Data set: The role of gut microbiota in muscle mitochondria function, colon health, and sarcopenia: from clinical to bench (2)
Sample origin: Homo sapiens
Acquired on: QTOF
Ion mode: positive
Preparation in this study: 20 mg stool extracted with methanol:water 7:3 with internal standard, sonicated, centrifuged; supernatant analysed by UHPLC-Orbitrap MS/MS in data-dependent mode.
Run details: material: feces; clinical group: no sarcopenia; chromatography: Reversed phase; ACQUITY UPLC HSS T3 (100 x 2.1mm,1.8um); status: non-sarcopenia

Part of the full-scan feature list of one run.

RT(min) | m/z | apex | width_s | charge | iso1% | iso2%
1.22 | 142.1 | 1.5e4 | 2 | 1 | 6 | -
1.22 | 194.1 | 1.1e4 | 2 | - | - | -
1.23 | 229.2 | 3.6e3 | 4 | - | - | -
1.24 | 161.0 | 2.5e3 | 4 | - | - | -
1.25 | 922.0 | 1.6e5 | 4 | - | - | -
1.25 | 194.1 | 2.2e4 | 2 | 1 | 9 | -
1.25 | 142.1 | 1.7e4 | 3 | 1 | 6 | -
1.25 | 174.1 | 4.4e3 | 4 | 1 | 8 | -
1.25 | 240.1 | 3.1e3 | 4 | - | - | -
1.25 | 196.1 | 4.1e4 | 2 | 1 | 8 | -
1.25 | 99.0 | 2.7e4 | 2 | - | - | -
1.25 | 226.1 | 1.4e4 | 2 | - | - | -
1.27 | 923.0 | 1.8e4 | 2 | - | - | -
1.27 | 224.1 | 5.1e3 | 3 | 1 | 18 | -
1.28 | 226.1 | 1.6e4 | 3 | 1 | 8 | -
1.28 | 264.1 | 4.1e3 | 1 | 1 | 21 | -
1.29 | 137.0 | 3.1e4 | 3 | 1 | 4 | -
1.29 | 189.0 | 4.7e3 | 3 | - | - | -
1.29 | 121.1 | 2.9e3 | 3 | - | - | -
1.30 | 264.1 | 5.1e3 | 4 | 1 | 17 | -
1.30 | 218.1 | 5.0e3 | 5 | - | - | -
1.30 | 291.1 | 3.9e3 | 4 | 1 | 9 | -
1.30 | 269.1 | 2.8e3 | 3 | 1 | 17 | -
1.30 | 209.1 | 2.1e4 | 4 | 1 | 9 | -
1.32 | 152.1 | 3.1e3 | 4 | - | - | -
1.32 | 185.1 | 2.8e3 | 5 | - | - | -
1.33 | 244.2 | 7.9e3 | 5 | 1 | 12 | -
1.34 | 201.2 | 3.6e3 | 6 | 1 | 13 | -
1.34 | 160.1 | 2.6e3 | 4 | - | - | -
1.34 | 159.0 | 2.5e3 | 5 | - | - | -
1.35 | 99.0 | 4.0e4 | 6 | - | - | -
1.35 | 190.1 | 3.9e3 | 6 | - | - | -
1.35 | 194.1 | 1.2e4 | 3 | 1 | 13 | -
1.37 | 922.0 | 1.7e5 | 6 | 1 | 10 | -
1.39 | 194.1 | 1.3e4 | 2 | - | - | -
1.39 | 99.0 | 4.1e4 | 2 | - | - | -
1.40 | 217.2 | 4.2e3 | 3 | 1 | 13 | -
1.40 | 187.2 | 3.5e3 | 7 | 1 | 13 | -
1.41 | 922.0 | 1.7e5 | 4 | 1 | 11 | -
1.43 | 217.2 | 4.8e3 | 4 | - | - | -
1.44 | 137.0 | 3.2e4 | 3 | 1 | 4 | -
1.46 | 404.2 | 4.7e3 | 4 | 1 | 19 | -
1.46 | 213.1 | 3.1e3 | 6 | - | - | -
1.46 | 203.1 | 2.7e3 | 4 | - | - | -
1.47 | 434.2 | 5.4e4 | 3 | 1 | 12 | 5
1.48 | 121.1 | 1.4e4 | 7 | 1 | 8 | -
1.48 | 152.1 | 1.1e4 | 6 | 1 | 9 | -
1.49 | 152.1 | 8.5e3 | 5 | - | - | -
1.51 | 923.0 | 1.9e4 | 177 | - | - | -
1.52 | 99.0 | 4.6e4 | 8 | - | - | -
1.54 | 922.0 | 1.7e5 | 21 | - | - | -
1.55 | 130.1 | 2.8e4 | 6 | - | - | -
1.57 | 223.1 | 1.1e4 | 3 | - | - | -
1.60 | 159.0 | 3.3e3 | 19 | - | - | -
1.62 | 99.0 | 5.2e4 | 11 | - | - | -
1.63 | 185.1 | 3.2e3 | 8 | - | - | -
1.64 | 215.0 | 2.9e3 | 57 | - | - | -
1.64 | 140.0 | 6.0e3 | 107 | - | - | -
1.65 | 199.1 | 3.5e3 | 4 | 1 | 13 | -
1.67 | 114.9 | 7.2e3 | 65 | 1 | 6 | -
1.68 | 174.0 | 1.1e4 | 61 | - | - | -
1.68 | 281.1 | 8.2e3 | 3 | 1 | 15 | 4
1.68 | 156.0 | 5.9e3 | 81 | - | - | -
1.68 | 86.1 | 4.7e3 | 6 | - | - | -
1.69 | 203.1 | 3.5e3 | 3 | - | - | -
1.69 | 72.9 | 3.4e3 | 69 | - | - | -
1.69 | 150.1 | 2.9e3 | 4 | - | - | -
1.70 | 268.1 | 4.9e4 | 3 | 1 | 7 | -
1.70 | 136.1 | 8.3e3 | 3 | 1 | 6 | -
1.72 | 157.0 | 3.4e3 | 71 | - | - | -
1.72 | 262.1 | 2.8e3 | 3 | 1 | 16 | -
1.73 | 211.1 | 8.9e3 | 4 | 1 | 12 | -
1.73 | 173.2 | 8.0e3 | 2 | - | - | -
1.74 | 83.1 | 7.8e3 | 4 | 1 | 8 | 5
1.74 | 159.1 | 4.0e3 | 5 | - | - | -
1.74 | 100.1 | 3.2e4 | 3 | 1 | 4 | -
1.75 | 159.1 | 3.5e3 | 2 | - | - | -
1.76 | 245.1 | 1.3e4 | 5 | - | - | -
1.76 | 184.1 | 3.1e3 | 4 | - | - | -
1.77 | 210.1 | 5.3e3 | 2 | - | - | -
1.78 | 99.0 | 4.7e4 | 5 | - | - | -
1.79 | 173.2 | 1.6e5 | 3 | 1 | 5 | -
1.79 | 86.1 | 1.3e4 | 4 | 1 | 5 | -
1.79 | 136.1 | 8.0e3 | 2 | - | - | -
1.79 | 156.1 | 5.3e3 | 4 | 1 | 9 | -
1.79 | 252.1 | 1.3e4 | 2 | 1 | 11 | -
1.79 | 131.0 | 3.1e3 | 4 | - | - | -
1.80 | 208.1 | 3.9e3 | 5 | - | - | -
1.80 | 264.1 | 2.6e3 | 4 | - | - | -
1.81 | 120.1 | 9.9e4 | 4 | 1 | 6 | -
1.81 | 166.1 | 7.8e4 | 4 | 1 | 6 | -
1.81 | 269.1 | 1.3e4 | 2 | - | - | -
1.81 | 103.1 | 7.7e3 | 4 | 1 | 8 | 6
1.83 | 130.1 | 7.8e3 | 2 | - | - | -
1.83 | 160.1 | 2.8e3 | 1 | - | - | -
1.84 | 246.1 | 3.7e3 | 4 | 1 | 13 | -
1.84 | 197.1 | 3.6e3 | 4 | 1 | 11 | -
1.85 | 269.2 | 3.7e4 | 3 | 1 | 9 | 2
1.85 | 191.1 | 5.7e3 | 4 | 1 | 8 | -
1.85 | 160.1 | 4.4e3 | 4 | 1 | 13 | -
1.85 | 300.1 | 3.5e3 | 4 | 1 | 18 | -
1.85 | 189.1 | 2.6e3 | 5 | - | - | -
1.86 | 210.1 | 9.0e3 | 7 | - | - | -
1.86 | 130.1 | 7.2e3 | 7 | - | - | -
1.87 | 205.1 | 4.1e3 | 6 | 1 | 19 | -
1.87 | 233.1 | 2.8e3 | 5 | 1 | 15 | 11
1.88 | 127.1 | 6.8e3 | 3 | 1 | 6 | -
1.88 | 162.1 | 2.9e3 | 6 | 1 | 10 | -
1.89 | 99.0 | 4.9e4 | 8 | 1 | 2 | -
1.89 | 159.0 | 3.3e3 | 13 | - | - | -
1.90 | 154.0 | 3.3e3 | 5 | - | - | -
1.91 | 922.0 | 1.6e5 | 26 | - | - | -
1.91 | 160.1 | 2.9e3 | 5 | - | - | -
1.93 | 319.1 | 7.7e3 | 11 | 1 | 12 | 5
1.93 | 281.1 | 4.4e3 | 4 | - | - | -
1.93 | 258.2 | 4.1e3 | 4 | 1 | 15 | -
1.93 | 238.1 | 4.1e3 | 3 | - | - | -
1.93 | 205.1 | 2.5e3 | 5 | - | - | -
1.96 | 100.1 | 1.3e5 | 4 | 1 | 3 | -
1.96 | 122.1 | 4.4e3 | 4 | - | - | -
1.96 | 198.0 | 3.1e3 | 3 | - | - | -
1.96 | 269.2 | 2.6e3 | 3 | - | - | -
1.97 | 282.2 | 7.0e4 | 3 | 1 | 10 | 1
1.97 | 99.0 | 4.5e4 | 4 | - | - | -
1.97 | 217.2 | 2.5e3 | 2 | - | - | -
1.98 | 159.0 | 2.8e3 | 20 | - | - | -
1.98 | 239.1 | 2.7e3 | 4 | - | - | -
1.98 | 223.1 | 5.8e3 | 2 | - | - | -
1.98 | 130.1 | 5.3e3 | 6 | - | - | -
1.99 | 208.1 | 2.2e4 | 4 | 1 | 9 | -
1.99 | 231.2 | 7.4e3 | 2 | 1 | 11 | -
2.02 | 223.1 | 1.9e4 | 3 | 1 | 12 | -
2.02 | 217.1 | 6.9e3 | 2 | 1 | 9 | -
2.02 | 210.1 | 3.0e3 | 5 | - | - | -
2.03 | 182.1 | 1.2e4 | 3 | 1 | 6 | -
2.03 | 160.1 | 5.7e3 | 3 | - | - | -
2.03 | 195.1 | 3.9e3 | 3 | - | - | -
2.03 | 279.1 | 2.6e3 | 4 | 1 | 12 | -
2.05 | 220.1 | 4.9e4 | 3 | 1 | 6 | -
2.05 | 242.1 | 2.4e4 | 3 | 1 | 6 | 2
2.05 | 251.1 | 3.0e3 | 3 | 1 | 16 | -
2.05 | 258.1 | 2.7e3 | 3 | - | - | -
2.07 | 283.2 | 9.0e3 | 3 | 1 | 13 | -
2.07 | 259.2 | 5.2e3 | 3 | - | - | -
2.08 | 99.0 | 4.6e4 | 3 | - | - | -
2.09 | 259.1 | 3.1e4 | 4 | 1 | 7 | 5
2.09 | 189.0 | 2.3e4 | 5 | 1 | 5 | 9
2.09 | 130.1 | 4.5e3 | 5 | - | - | -
2.10 | 338.1 | 2.4e5 | 5 | 1 | 7 | 8
2.12 | 99.0 | 4.7e4 | 3 | - | - | -
2.13 | 226.1 | 3.5e4 | 4 | 1 | 2 | 1
2.13 | 227.1 | 2.8e3 | 4 | 1 | 18 | -
2.13 | 295.2 | 1.8e4 | 3 | 1 | 13 | -
2.13 | 339.1 | 1.1e4 | 4 | - | - | -
2.14 | 289.2 | 1.8e4 | 3 | 1 | 10 | -
2.16 | 278.2 | 3.0e3 | 3 | 1 | 16 | -
2.18 | 231.2 | 3.1e4 | 3 | 1 | 9 | -
2.23 | 254.2 | 5.6e3 | 2 | 1 | 13 | -
2.23 | 265.2 | 6.4e3 | 4 | 1 | 15 | 20
2.24 | 188.1 | 2.4e4 | 2 | 1 | 4 | -
2.24 | 245.1 | 9.8e3 | 3 | 1 | 9 | -
2.24 | 170.1 | 5.2e3 | 3 | 1 | 19 | -
2.24 | 267.1 | 5.1e3 | 2 | 1 | 9 | -
2.24 | 343.2 | 4.8e3 | 3 | 1 | 15 | -
2.25 | 236.1 | 7.3e3 | 3 | 1 | 22 | -
2.26 | 922.0 | 1.5e5 | 5 | - | - | -
2.26 | 282.1 | 2.6e3 | 2 | - | - | -
2.26 | 229.2 | 2.5e3 | 8 | - | - | -
2.27 | 162.1 | 5.4e3 | 3 | 1 | 12 | -
2.27 | 208.1 | 3.8e3 | 3 | - | - | -
2.28 | 283.2 | 1.0e5 | 3 | 1 | 9 | 1
2.28 | 187.1 | 3.8e4 | 3 | 1 | 6 | -
2.28 | 209.1 | 1.2e4 | 2 | 1 | 7 | -
2.28 | 145.1 | 7.2e3 | 3 | - | - | -
2.31 | 346.2 | 2.1e4 | 2 | 1 | 16 | 2
2.31 | 237.2 | 1.4e4 | 3 | 1 | 11 | -
2.31 | 233.1 | 3.7e3 | 6 | - | - | -
2.31 | 311.2 | 2.6e3 | 3 | - | - | -
2.32 | 99.0 | 4.2e4 | 3 | - | - | -
2.32 | 328.1 | 7.5e3 | 4 | 1 | 14 | 24
2.32 | 295.2 | 6.7e3 | 1 | 1 | 15 | -
2.32 | 222.1 | 5.8e3 | 3 | 1 | 15 | 22
2.34 | 266.1 | 3.9e3 | 3 | - | - | -
2.35 | 210.1 | 5.2e3 | 3 | - | - | -
2.35 | 192.1 | 5.0e3 | 3 | - | - | -
2.35 | 339.0 | 2.6e3 | 3 | - | - | -
2.37 | 399.2 | 3.1e3 | 3 | 1 | 16 | -
2.38 | 188.1 | 9.0e3 | 3 | 1 | 11 | -
2.38 | 205.1 | 5.1e3 | 3 | 1 | 14 | -
2.38 | 231.2 | 3.9e3 | 1 | 1 | 13 | -
2.38 | 261.1 | 2.9e4 | 3 | 1 | 7 | -
2.38 | 239.1 | 1.9e4 | 3 | 1 | 8 | -
2.39 | 325.2 | 3.8e3 | 4 | - | - | -
2.42 | 200.0 | 7.5e3 | 1 | 1 | 12 | -
2.42 | 209.1 | 2.7e3 | 2 | - | - | -
2.43 | 297.2 | 2.0e4 | 3 | 1 | 11 | -
2.43 | 154.0 | 6.3e3 | 3 | 1 | 6 | 25
2.44 | 264.2 | 5.4e3 | 4 | 1 | 24 | -
2.47 | 181.1 | 5.5e3 | 3 | - | - | -
2.48 | 922.0 | 1.5e5 | 41 | - | - | -
2.48 | 144.0 | 2.8e3 | 3 | - | - | -
2.48 | 157.0 | 2.5e3 | 4 | - | - | -
2.49 | 187.2 | 1.6e5 | 3 | 1 | 7 | -
2.49 | 86.1 | 8.3e3 | 3 | 1 | 5 | -
2.49 | 170.2 | 3.7e3 | 3 | - | - | -
2.51 | 271.2 | 1.3e5 | 7 | 1 | 8 | 1
2.53 | 99.0 | 4.0e4 | 2 | - | - | -
2.53 | 100.1 | 9.7e3 | 3 | 1 | 6 | -
2.53 | 196.1 | 3.1e3 | 3 | - | - | -
2.54 | 325.2 | 3.6e4 | 3 | 1 | 11 | -
2.55 | 316.2 | 9.1e3 | 3 | 1 | 18 | -
2.56 | 284.2 | 3.3e3 | 3 | 1 | 21 | 22
2.57 | 228.1 | 3.3e3 | 3 | - | - | -
2.61 | 245.2 | 3.3e3 | 3 | 1 | 16 | -
2.62 | 295.2 | 1.1e5 | 2 | 1 | 10 | -
2.62 | 99.0 | 4.0e4 | 13 | - | - | -
2.62 | 240.1 | 6.7e3 | 3 | 1 | 14 | -
2.62 | 271.2 | 1.1e5 | 4 | 1 | 1 | 1
2.63 | 272.2 | 9.3e3 | 3 | 1 | 7 | -
2.63 | 157.0 | 2.5e3 | 14 | - | - | -
2.64 | 327.2 | 2.8e3 | 3 | - | - | -
2.66 | 283.2 | 1.3e4 | 2 | - | - | -
2.67 | 305.2 | 3.2e4 | 2 | 1 | 9 | 2
2.67 | 300.2 | 1.7e4 | 2 | 1 | 8 | 2
2.67 | 297.2 | 6.2e3 | 1 | - | - | -
2.67 | 328.1 | 2.9e3 | 3 | 1 | 15 | -
2.67 | 341.2 | 5.6e3 | 3 | 1 | 15 | 9
2.67 | 319.2 | 4.2e3 | 3 | - | - | -
2.68 | 248.1 | 2.7e3 | 3 | 1 | 28 | -
2.71 | 268.2 | 6.7e4 | 3 | 1 | 9 | 1
2.72 | 201.2 | 2.6e4 | 3 | 1 | 7 | -
2.72 | 223.1 | 6.4e3 | 2 | 1 | 10 | -
2.72 | 145.1 | 2.7e3 | 2 | - | - | -
2.73 | 288.2 | 2.8e3 | 3 | 1 | 17 | -
2.75 | 319.2 | 1.5e4 | 3 | 1 | 16 | 2
2.75 | 295.2 | 5.3e3 | 3 | - | - | -
2.76 | 99.0 | 3.6e4 | 2 | - | - | -
2.76 | 114.1 | 3.1e3 | 3 | - | - | -
2.77 | 245.2 | 5.8e3 | 3 | 1 | 14 | -
2.80 | 99.0 | 3.5e4 | 2 | - | - | -
2.81 | 327.2 | 2.8e3 | 3 | 1 | 17 | -
2.82 | 311.2 | 5.9e4 | 3 | 1 | 10 | 1
2.82 | 310.1 | 2.1e4 | 2 | 1 | 11 | 29
2.82 | 196.1 | 1.0e4 | 3 | 1 | 9 | -
2.85 | 296.1 | 7.8e4 | 2 | 1 | 9 | 22
2.87 | 309.2 | 9.8e3 | 2 | 1 | 14 | -
2.87 | 221.2 | 8.3e3 | 3 | 1 | 12 | -
2.87 | 297.2 | 6.2e3 | 3 | - | - | -
2.89 | 344.2 | 2.1e4 | 2 | 1 | 11 | -
2.89 | 349.2 | 1.6e4 | 2 | 1 | 11 | -
2.89 | 385.2 | 3.2e3 | 3 | 1 | 18 | -
2.91 | 325.2 | 7.6e4 | 3 | 1 | 9 | 6
2.91 | 335.2 | 1.2e4 | 3 | 1 | 12 | -
2.92 | 99.0 | 3.5e4 | 8 | - | - | -
2.92 | 234.1 | 2.8e4 | 2 | 1 | 8 | -
2.92 | 256.1 | 1.4e4 | 2 | 1 | 8 | -
2.96 | 286.1 | 3.7e3 | 4 | 1 | 13 | -
2.97 | 266.2 | 2.8e3 | 3 | 1 | 22 | -
2.99 | 195.1 | 1.3e4 | 2 | 1 | 9 | 4
2.99 | 245.2 | 2.9e3 | 4 | - | - | -
3.02 | 309.2 | 2.0e4 | 3 | 1 | 13 | -
3.02 | 225.1 | 2.5e3 | 1 | - | - | -
3.03 | 225.1 | 4.8e3 | 2 | 1 | 8 | -
3.04 | 110.1 | 1.0e4 | 3 | 1 | 4 | -
3.06 | 922.0 | 1.3e5 | 3 | - | - | -
3.06 | 229.1 | 7.3e3 | 3 | 1 | 13 | -
3.08 | 231.1 | 2.0e4 | 3 | 1 | 11 | 2
3.08 | 388.3 | 1.8e4 | 3 | 1 | 12 | -
3.08 | 393.2 | 9.4e3 | 3 | 1 | 14 | -
3.08 | 158.1 | 6.8e3 | 3 | 1 | 10 | -
3.09 | 333.2 | 3.6e3 | 8 | 1 | 20 | -
3.13 | 99.0 | 3.2e4 | 5 | 1 | 3 | -
3.13 | 341.2 | 3.2e3 | 11 | 1 | 19 | -
3.15 | 198.1 | 2.7e3 | 3 | - | - | -
3.16 | 922.0 | 1.3e5 | 30 | - | - | -
3.16 | 356.2 | 4.5e3 | 3 | 1 | 24 | -
3.16 | 215.2 | 3.0e3 | 3 | - | - | -
3.17 | 349.2 | 9.0e3 | 4 | - | - | -
3.17 | 231.1 | 4.2e3 | 3 | 1 | 18 | -
3.18 | 248.2 | 1.9e4 | 3 | 1 | 11 | -
3.18 | 296.1 | 6.3e3 | 3 | 1 | 16 | 26
3.19 | 477.2 | 3.4e3 | 3 | 1 | 20 | -
3.19 | 472.3 | 3.2e3 | 3 | 1 | 19 | -
3.20 | 201.2 | 7.9e3 | 3 | 1 | 11 | -
3.21 | 275.1 | 3.7e3 | 3 | 1 | 20 | -
3.21 | 391.2 | 3.6e3 | 6 | 1 | 18 | -
3.22 | 302.2 | 1.9e4 | 3 | 1 | 13 | 5
3.24 | 437.2 | 9.3e3 | 2 | 1 | 13 | -
3.24 | 158.1 | 4.5e3 | 3 | 1 | 10 | -
3.24 | 237.2 | 4.4e3 | 2 | 1 | 12 | -
3.25 | 432.3 | 2.3e4 | 2 | 1 | 14 | -
3.25 | 215.2 | 1.3e4 | 3 | 1 | 9 | -
3.26 | 274.1 | 4.1e3 | 3 | - | - | -
3.28 | 99.0 | 2.7e4 | 4 | - | - | -
3.31 | 235.2 | 8.2e5 | 4 | 1 | 12 | 1
3.31 | 86.1 | 3.8e4 | 4 | 1 | 4 | -
3.31 | 257.2 | 3.2e3 | 4 | - | - | -
3.34 | 521.3 | 9.4e3 | 3 | 1 | 18 | -
3.34 | 516.3 | 8.9e3 | 3 | 1 | 21 | -
3.36 | 170.1 | 5.2e3 | 3 | 1 | 12 | -
3.36 | 188.1 | 4.9e3 | 3 | 1 | 11 | -
3.36 | 156.1 | 2.7e3 | 3 | - | - | -
3.39 | 476.3 | 2.9e4 | 2 | 1 | 14 | 2
3.39 | 298.1 | 1.7e4 | 2 | 1 | 11 | 26
3.39 | 481.3 | 1.0e4 | 2 | 1 | 16 | -
3.40 | 322.2 | 6.8e3 | 3 | 1 | 35 | 7
3.41 | 421.0 | 8.2e3 | 2 | 1 | 8 | 24
3.41 | 419.0 | 8.1e3 | 2 | 1 | 8 | -
3.41 | 341.2 | 3.0e3 | 5 | 1 | 22 | -
3.42 | 183.1 | 8.3e3 | 3 | 1 | 11 | -
3.42 | 184.1 | 2.6e3 | 3 | - | - | -
3.46 | 279.2 | 3.1e3 | 3 | 1 | 17 | -
3.46 | 560.3 | 2.4e4 | 3 | 1 | 16 | 3
3.46 | 565.3 | 1.6e4 | 2 | 1 | 18 | 3
3.49 | 99.0 | 2.5e4 | 9 | - | - | -
3.51 | 520.3 | 2.6e4 | 1 | 1 | 20 | 3
3.51 | 525.3 | 1.1e4 | 3 | 1 | 17 | -
3.52 | 267.1 | 7.7e3 | 2 | 1 | 12 | -
3.53 | 121.1 | 2.7e3 | 3 | - | - | -
3.58 | 604.4 | 4.7e4 | 2 | 1 | 18 | 3
3.58 | 609.3 | 2.4e4 | 2 | 1 | 18 | 3
3.59 | 322.2 | 2.8e3 | 2 | - | - | -
3.62 | 268.2 | 4.4e3 | 3 | 1 | 17 | -
3.63 | 564.4 | 3.8e4 | 2 | 1 | 15 | 3
3.63 | 99.0 | 2.2e4 | 3 | - | - | -
3.63 | 569.3 | 1.2e4 | 2 | 1 | 19 | 3
3.66 | 922.0 | 1.2e5 | 14 | - | - | -
3.67 | 250.2 | 1.4e4 | 3 | 1 | 14 | -
3.67 | 170.1 | 1.0e4 | 5 | 1 | 9 | -
3.67 | 188.1 | 6.0e3 | 5 | 1 | 9 | -
3.67 | 156.1 | 4.5e3 | 5 | 1 | 8 | -
3.68 | 99.0 | 2.0e4 | 2 | - | - | -
3.69 | 648.4 | 6.1e4 | 2 | 1 | 19 | 3
3.69 | 653.3 | 2.8e4 | 3 | 1 | 18 | 4
3.69 | 669.3 | 2.7e3 | 3 | 1 | 32 | -
3.71 | 186.1 | 5.1e3 | 3 | 1 | 9 | -
3.73 | 608.4 | 4.2e4 | 2 | 1 | 17 | 3
3.73 | 99.0 | 2.1e4 | 4 | - | - | -
3.73 | 613.3 | 1.3e4 | 2 | 1 | 19 | -
3.74 | 174.1 | 5.2e3 | 2 | - | - | -
3.76 | 304.0 | 9.0e4 | 2 | 1 | 9 | 25
3.78 | 692.4 | 6.2e4 | 2 | 1 | 21 | -
3.78 | 697.4 | 2.6e4 | 2 | 1 | 21 | 3
3.78 | 713.3 | 2.8e3 | 2 | 1 | 25 | -
3.80 | 99.0 | 2.1e4 | 10 | - | - | -
3.82 | 652.4 | 3.3e4 | 2 | 1 | 19 | -
3.82 | 657.4 | 9.7e3 | 2 | 1 | 22 | -
3.87 | 736.4 | 6.1e4 | 2 | 1 | 22 | 4
3.87 | 741.4 | 2.4e4 | 2 | 1 | 20 | 4
3.88 | 922.0 | 1.2e5 | 20 | - | - | -
3.90 | 235.1 | 3.2e3 | 3 | 1 | 14 | 10
3.90 | 257.1 | 2.8e3 | 3 | - | - | -
3.91 | 696.4 | 2.6e4 | 2 | 1 | 21 | 2
3.91 | 99.0 | 1.9e4 | 2 | 1 | 2 | -
3.91 | 701.4 | 7.8e3 | 2 | 1 | 22 | 4
3.92 | 404.2 | 5.1e3 | 4 | 1 | 17 | -
3.92 | 339.2 | 3.7e3 | 2 | 1 | 21 | -
3.94 | 250.2 | 3.4e3 | 4 | - | - | -
3.95 | 401.7 | 3.4e3 | 2 | - | - | -
3.95 | 229.2 | 2.8e3 | 2 | 1 | 12 | -
3.95 | 780.5 | 4.5e4 | 2 | 1 | 23 | 4
3.95 | 99.0 | 1.9e4 | 2 | - | - | -
3.95 | 785.4 | 1.7e4 | 2 | 1 | 25 | 5
3.95 | 399.2 | 3.6e3 | 3 | - | - | -
3.98 | 325.2 | 1.0e4 | 3 | 1 | 14 | -
3.99 | 745.4 | 4.5e3 | 2 | 1 | 26 | -
4.00 | 740.5 | 1.7e4 | 2 | 1 | 23 | 5
4.00 | 347.2 | 6.3e3 | 4 | 1 | 14 | -
4.00 | 182.1 | 2.7e3 | 2 | - | - | -
4.00 | 540.3 | 3.3e3 | 5 | 1 | 21 | -
4.01 | 542.8 | 2.6e3 | 4 | 1 | 19 | -
4.02 | 824.5 | 3.2e4 | 2 | 1 | 26 | 5
4.02 | 99.0 | 1.6e4 | 3 | - | - | -
4.02 | 328.2 | 1.2e4 | 3 | 1 | 16 | 4
4.02 | 829.4 | 1.0e4 | 2 | 1 | 27 | 6
4.03 | 421.3 | 3.9e3 | 3 | 1 | 15 | -
4.03 | 423.7 | 3.5e3 | 3 | - | - | -
4.05 | 99.0 | 1.4e4 | 2 | - | - | -
4.06 | 562.3 | 6.9e3 | 4 | 1 | 18 | -
4.06 | 564.8 | 6.1e3 | 4 | 1 | 13 | -
4.06 | 562.8 | 3.5e3 | 4 | 1 | 9 | -
4.07 | 784.5 | 8.6e3 | 2 | 1 | 19 | 6
4.07 | 146.1 | 3.2e3 | 3 | 1 | 13 | -
4.07 | 565.3 | 3.0e3 | 4 | 1 | 12 | -
4.07 | 789.4 | 2.6e3 | 2 | 1 | 29 | -
4.09 | 308.1 | 1.1e4 | 2 | 1 | 13 | 30
4.09 | 445.8 | 3.7e3 | 3 | - | - | -
4.10 | 868.5 | 1.9e4 | 3 | 1 | 30 | 5
4.10 | 873.5 | 6.7e3 | 3 | 1 | 26 | 6
4.10 | 443.3 | 4.3e3 | 2 | 1 | 14 | -
4.11 | 584.4 | 1.1e4 | 3 | 1 | 16 | -
4.11 | 99.0 | 9.6e3 | 4 | - | - | -
4.12 | 586.8 | 9.4e3 | 4 | 1 | 17 | -
4.12 | 584.9 | 5.1e3 | 4 | 1 | 11 | -
4.12 | 587.3 | 4.6e3 | 3 | 1 | 11 | -
4.14 | 828.5 | 4.4e3 | 3 | 1 | 17 | -
4.16 | 606.4 | 1.4e4 | 4 | 1 | 18 | -
4.16 | 608.8 | 1.3e4 | 4 | 1 | 19 | -
4.16 | 912.5 | 9.4e3 | 2 | 1 | 30 | 8
4.16 | 606.9 | 8.2e3 | 3 | 1 | 9 | -
